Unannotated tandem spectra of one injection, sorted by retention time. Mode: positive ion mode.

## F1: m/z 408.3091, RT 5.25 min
81.0193 / 999; 94.0270 / 426; 136.0737 / 128; 150.0896 / 115; 164.1051 / 136; 178.1207 / 136; 206.1517 / 116; 250.1782 / 537; 266.1737 / 161; 361.3274 / 280

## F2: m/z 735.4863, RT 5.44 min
295.1937 / 131; 313.2055 / 999; 314.2089 / 122; 331.2161 / 774; 332.2191 / 98; 336.2215 / 130; 345.2320 / 45; 354.2321 / 88; 369.2319 / 223; 387.2426 / 248

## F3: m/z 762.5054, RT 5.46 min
295.1937 / 158; 313.2056 / 999; 314.2089 / 115; 331.2162 / 644; 332.2200 / 70; 336.2220 / 143; 354.2322 / 96; 369.2318 / 194; 432.2280 / 375; 433.2311 / 58

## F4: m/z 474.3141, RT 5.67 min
80.9486 / 82; 89.0604 / 125; 90.9772 / 59; 133.0862 / 59; 236.1497 / 267; 250.0632 / 56; 250.9395 / 74; 306.1258 / 384; 362.1885 / 999; 363.1947 / 152

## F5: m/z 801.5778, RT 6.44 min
69.0344 / 48; 323.2259 / 171; 341.2371 / 999; 342.2404 / 131; 359.2477 / 354; 360.2517 / 42; 364.2528 / 48; 397.2635 / 140; 415.2742 / 79; 443.2693 / 99

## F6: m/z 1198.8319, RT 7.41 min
219.1749 / 999; 220.1782 / 489; 564.2324 / 685; 565.2352 / 696; 566.2380 / 340; 620.2954 / 321; 621.2979 / 375; 677.3612 / 357; 733.4230 / 332; 921.5872 / 456

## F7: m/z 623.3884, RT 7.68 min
115.0872 / 202; 149.0966 / 101; 307.1101 / 82; 363.1727 / 163; 399.1366 / 360; 400.1407 / 50; 455.1996 / 999; 456.2028 / 186; 511.2625 / 306; 512.2657 / 71

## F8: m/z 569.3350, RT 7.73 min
240.9841 / 272; 254.9632 / 622; 256.9793 / 171; 272.9742 / 154; 274.9896 / 184; 323.0624 / 999; 324.0633 / 193; 325.0780 / 240; 339.0575 / 256; 405.1410 / 483

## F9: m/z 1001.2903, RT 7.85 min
73.0477 / 183; 91.0582 / 477; 119.0861 / 999; 167.0559 / 207; 285.0102 / 307; 299.0623 / 282; 355.0707 / 288; 359.0291 / 354; 360.0295 / 202; 361.0272 / 204

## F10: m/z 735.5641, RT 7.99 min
86.0972 / 68; 184.0739 / 999; 185.0774 / 289; 186.0783 / 147; 236.1497 / 51; 500.3958 / 55

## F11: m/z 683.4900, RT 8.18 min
98.1074 / 170; 118.0506 / 176; 440.2091 / 166; 441.2102 / 179; 495.2657 / 113; 496.2708 / 702; 497.2738 / 999; 498.2746 / 127; 552.3327 / 238; 553.3375 / 426

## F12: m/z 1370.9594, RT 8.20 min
439.2051 / 72; 495.2673 / 832; 496.2704 / 154; 551.3303 / 999; 552.3336 / 228; 607.3928 / 501; 608.3966 / 132; 663.4553 / 99

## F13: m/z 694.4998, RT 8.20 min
86.0972 / 48; 116.0712 / 99; 184.0739 / 999; 185.0776 / 175; 352.2853 / 189; 439.2053 / 57; 495.2674 / 332; 496.2706 / 89; 551.3299 / 161; 552.3331 / 45

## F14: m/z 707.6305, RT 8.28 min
55.0302 / 52; 116.0712 / 71; 184.0738 / 124; 366.3008 / 174; 439.2044 / 168; 495.2671 / 999; 551.3302 / 489; 607.3936 / 89; 707.6332 / 87

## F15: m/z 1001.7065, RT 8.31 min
77.0530 / 41; 146.9822 / 52; 291.2326 / 139; 347.2201 / 999; 348.2234 / 129; 693.4720 / 684; 694.4755 / 217; 1001.7075 / 352

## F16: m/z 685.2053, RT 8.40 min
73.0477 / 309; 91.0581 / 635; 167.0559 / 395; 225.0434 / 314; 239.0955 / 447; 285.0103 / 246; 299.0624 / 197; 355.0705 / 183; 359.0292 / 999; 360.0297 / 314

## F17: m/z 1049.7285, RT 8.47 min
291.2325 / 338; 347.2198 / 178; 347.2594 / 74; 363.2149 / 999; 364.2186 / 127; 693.4717 / 132; 709.4666 / 647; 710.4699 / 191; 1017.7017 / 225; 1018.7057 / 143

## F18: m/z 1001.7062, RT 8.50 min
291.2325 / 434; 329.2095 / 483; 347.2185 / 399; 347.2586 / 118; 675.4610 / 202; 677.4767 / 151; 693.4718 / 999; 694.4749 / 311; 983.6962 / 120; 1001.7076 / 521

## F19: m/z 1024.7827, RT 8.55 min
165.1279 / 200; 191.1435 / 92; 221.1542 / 130; 235.1698 / 79; 261.2222 / 66; 289.2169 / 603; 290.2204 / 75; 291.2325 / 999; 292.2358 / 124; 347.2589 / 91

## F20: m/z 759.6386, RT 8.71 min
73.0476 / 263; 91.0581 / 444; 149.0451 / 184; 167.0558 / 619; 225.0433 / 247; 239.0954 / 386; 299.0623 / 999; 300.0627 / 271; 344.9769 / 198; 359.0290 / 533

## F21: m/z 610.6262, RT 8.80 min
91.0581 / 272; 239.0956 / 167; 281.2956 / 307; 282.2793 / 999; 285.0102 / 169; 299.3064 / 308; 309.3270 / 324; 310.3105 / 904; 327.3375 / 264; 355.0707 / 156

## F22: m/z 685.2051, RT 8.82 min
91.0581 / 813; 118.0504 / 139; 167.0558 / 448; 225.0433 / 319; 239.0954 / 447; 285.0101 / 183; 299.0623 / 219; 355.0703 / 180; 359.0289 / 999; 360.0294 / 317

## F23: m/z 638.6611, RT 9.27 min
71.0864 / 46; 74.0973 / 103; 115.0871 / 44; 282.2794 / 45; 309.3272 / 342; 310.3107 / 999; 311.3148 / 148; 327.3377 / 277; 328.3413 / 41

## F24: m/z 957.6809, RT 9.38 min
263.2012 / 497; 291.2325 / 999; 292.2361 / 127; 319.2274 / 140; 331.2252 / 156; 347.2587 / 340; 649.4453 / 647; 650.4484 / 201; 677.4764 / 340; 957.6807 / 451

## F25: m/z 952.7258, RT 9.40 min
137.0965 / 80; 165.1279 / 120; 235.1696 / 90; 263.2012 / 404; 264.2044 / 54; 291.2325 / 999; 292.2358 / 128; 319.2277 / 43; 347.2587 / 92

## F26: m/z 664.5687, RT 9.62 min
55.0302 / 55; 383.1412 / 90; 439.2046 / 481; 440.2080 / 152; 495.2673 / 999; 496.2706 / 411; 497.2744 / 42; 551.3296 / 131; 552.3332 / 56

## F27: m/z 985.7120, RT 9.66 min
165.1279 / 114; 235.1698 / 78; 291.2324 / 999; 292.2356 / 137; 329.2481 / 111; 331.2250 / 156; 347.2588 / 343; 677.4767 / 697; 678.4802 / 231; 985.7124 / 305

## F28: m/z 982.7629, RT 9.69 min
109.0653 / 42; 165.1278 / 151; 235.1697 / 103; 236.1730 / 41; 291.2323 / 999; 292.2356 / 556; 293.2386 / 65; 347.2587 / 97; 348.2620 / 67

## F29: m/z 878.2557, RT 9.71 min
73.0477 / 249; 91.0581 / 999; 167.0559 / 335; 223.0642 / 293; 225.0435 / 393; 285.0103 / 768; 299.0624 / 975; 300.0632 / 185; 355.0707 / 714; 359.0291 / 708

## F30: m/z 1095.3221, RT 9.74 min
130.1594 / 999; 131.1630 / 190; 132.0770 / 216; 132.9875 / 160; 133.9828 / 168; 291.2330 / 735; 292.2371 / 127; 347.2590 / 206; 405.1499 / 122; 677.4725 / 214

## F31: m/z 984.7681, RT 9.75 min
165.1280 / 110; 235.1700 / 83; 291.2325 / 999; 292.2359 / 208; 293.2390 / 95; 329.2481 / 102; 331.2248 / 130; 347.2589 / 328; 655.4978 / 46; 677.4769 / 786

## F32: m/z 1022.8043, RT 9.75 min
91.0582 / 254; 165.1280 / 115; 167.0560 / 184; 239.0957 / 187; 291.2326 / 999; 292.2361 / 125; 299.0625 / 276; 347.2592 / 104; 355.0708 / 117; 359.0292 / 150

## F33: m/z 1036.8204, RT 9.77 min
74.0973 / 999; 91.0581 / 264; 167.0559 / 234; 225.0435 / 127; 239.0955 / 272; 285.0103 / 113; 291.2325 / 141; 299.0623 / 336; 355.0704 / 125; 359.0289 / 179

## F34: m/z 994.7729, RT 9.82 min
165.1279 / 121; 167.0558 / 45; 235.1700 / 89; 239.0955 / 57; 291.2325 / 999; 292.2359 / 138; 299.0623 / 47; 305.2482 / 435; 306.2515 / 58; 347.2589 / 98

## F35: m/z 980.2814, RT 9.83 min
165.1280 / 115; 235.1698 / 77; 291.2326 / 999; 292.2360 / 121; 299.0624 / 45; 347.2590 / 99

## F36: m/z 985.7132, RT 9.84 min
165.1280 / 113; 235.1695 / 73; 291.2325 / 999; 292.2360 / 135; 329.2485 / 92; 331.2251 / 170; 347.2589 / 312; 677.4773 / 724; 678.4801 / 225; 985.7127 / 319

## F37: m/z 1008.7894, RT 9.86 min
165.1278 / 102; 235.1699 / 72; 291.2327 / 999; 292.2360 / 123; 347.2590 / 108

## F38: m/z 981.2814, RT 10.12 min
91.0581 / 380; 167.0559 / 401; 225.0434 / 228; 239.0956 / 421; 291.2325 / 999; 292.2359 / 162; 299.0624 / 556; 300.0629 / 121; 355.0706 / 145; 359.0291 / 442

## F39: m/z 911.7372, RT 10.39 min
71.0864 / 46; 81.0706 / 41; 95.0862 / 52; 109.0653 / 43; 165.1278 / 150; 235.1697 / 105; 291.2324 / 999; 292.2358 / 124; 347.2587 / 98

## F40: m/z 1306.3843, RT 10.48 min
112.8962 / 161; 149.0191 / 169; 167.0560 / 366; 225.0432 / 220; 237.0798 / 999; 239.0956 / 521; 299.0630 / 545; 300.0623 / 156; 355.0692 / 199; 359.0282 / 297

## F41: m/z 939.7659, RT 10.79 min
95.0862 / 45; 109.0654 / 43; 165.1278 / 147; 235.1698 / 111; 291.2324 / 999; 292.2357 / 126; 347.2589 / 99

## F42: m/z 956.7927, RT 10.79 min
165.1279 / 100; 184.0739 / 122; 235.1697 / 75; 291.2325 / 999; 292.2359 / 135; 347.2589 / 121

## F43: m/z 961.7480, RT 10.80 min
291.2326 / 999; 292.2357 / 133; 329.2486 / 112; 331.2253 / 187; 347.2589 / 437; 653.5134 / 521; 654.5167 / 167; 677.4771 / 377; 678.4808 / 120; 961.7491 / 511

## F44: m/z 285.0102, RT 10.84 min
80.9476 / 58; 116.9667 / 51; 149.0190 / 297; 266.9989 / 59; 268.9790 / 999; 269.9791 / 206; 270.9573 / 64; 285.0091 / 820

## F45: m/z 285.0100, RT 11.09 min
80.9486 / 58; 116.9667 / 55; 149.0190 / 380; 266.9994 / 56; 268.9790 / 999; 269.9791 / 218; 270.9577 / 64; 285.0093 / 843

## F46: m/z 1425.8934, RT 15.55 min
167.0559 / 684; 225.0434 / 594; 239.0955 / 999; 240.0963 / 178; 285.0103 / 251; 299.0623 / 899; 300.0630 / 195; 355.0706 / 439; 359.0291 / 678; 360.0294 / 191

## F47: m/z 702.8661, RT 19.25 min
90.9773 / 179; 158.9645 / 345; 226.9521 / 999

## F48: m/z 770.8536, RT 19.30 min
90.9773 / 179; 158.9644 / 273; 226.9519 / 999

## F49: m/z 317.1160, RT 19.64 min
90.9774 / 999; 98.1075 / 164; 120.0038 / 242; 134.0192 / 557; 135.0032 / 346; 164.9197 / 452; 180.8943 / 527; 220.9888 / 380; 250.9160 / 297; 266.8929 / 962

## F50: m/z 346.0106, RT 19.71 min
70.0660 / 82; 80.9486 / 110; 90.9774 / 223; 112.1000 / 682; 149.0190 / 103; 164.9208 / 999; 174.0095 / 57; 217.0275 / 99; 243.0069 / 58; 302.0205 / 88

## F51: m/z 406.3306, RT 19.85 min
80.9486 / 183; 82.9457 / 65; 89.0603 / 53; 90.9773 / 999; 164.9203 / 268; 176.9624 / 98; 220.9346 / 60; 360.3242 / 728; 361.3275 / 172; 406.3298 / 120

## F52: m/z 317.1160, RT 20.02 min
90.9774 / 999; 134.0191 / 123; 164.9205 / 145; 202.9786 / 139; 220.9889 / 296; 238.8988 / 107; 250.9166 / 196; 256.2644 / 116; 266.8928 / 438; 270.9550 / 187

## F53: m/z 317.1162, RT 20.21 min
80.9486 / 145; 90.9774 / 999; 164.9210 / 103; 190.9891 / 130; 220.9890 / 196; 250.9158 / 165; 251.9520 / 97; 256.2633 / 100; 266.8929 / 335; 270.9562 / 243

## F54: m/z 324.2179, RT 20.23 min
80.9486 / 999; 90.9774 / 183; 142.0505 / 50; 149.0237 / 167; 164.9206 / 117; 252.9477 / 46; 258.9300 / 85; 270.9589 / 90; 296.9094 / 95; 314.9201 / 103

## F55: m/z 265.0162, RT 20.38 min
80.9487 / 80; 82.9457 / 101; 156.9976 / 119; 199.0446 / 136; 205.0859 / 57; 218.9840 / 999; 219.9850 / 289; 233.0001 / 80; 241.0924 / 158; 242.0013 / 179

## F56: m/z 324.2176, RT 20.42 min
80.9486 / 999; 90.9772 / 207; 98.1084 / 84; 149.0236 / 182; 252.9480 / 106; 258.9289 / 88; 264.9885 / 84; 270.9589 / 122; 280.8970 / 88; 314.9203 / 95

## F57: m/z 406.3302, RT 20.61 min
80.9485 / 225; 82.9457 / 79; 89.0604 / 105; 90.9773 / 999; 98.1044 / 46; 164.9204 / 184; 176.9628 / 96; 360.3234 / 488; 361.3280 / 87; 406.3284 / 68

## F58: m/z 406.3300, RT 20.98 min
80.9488 / 182; 82.9458 / 57; 89.0604 / 107; 90.9773 / 999; 98.1090 / 86; 164.9210 / 176; 232.9292 / 133; 250.9389 / 103; 360.3241 / 669; 361.3277 / 130

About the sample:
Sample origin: Mus musculus
Instrument: Q Exactive Plus
Study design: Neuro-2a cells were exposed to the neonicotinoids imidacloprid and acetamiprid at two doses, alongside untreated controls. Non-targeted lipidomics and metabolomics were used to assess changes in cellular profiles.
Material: cells
Dose: 0
Strain: Neuro-2a
Treatment: untreated control
Title: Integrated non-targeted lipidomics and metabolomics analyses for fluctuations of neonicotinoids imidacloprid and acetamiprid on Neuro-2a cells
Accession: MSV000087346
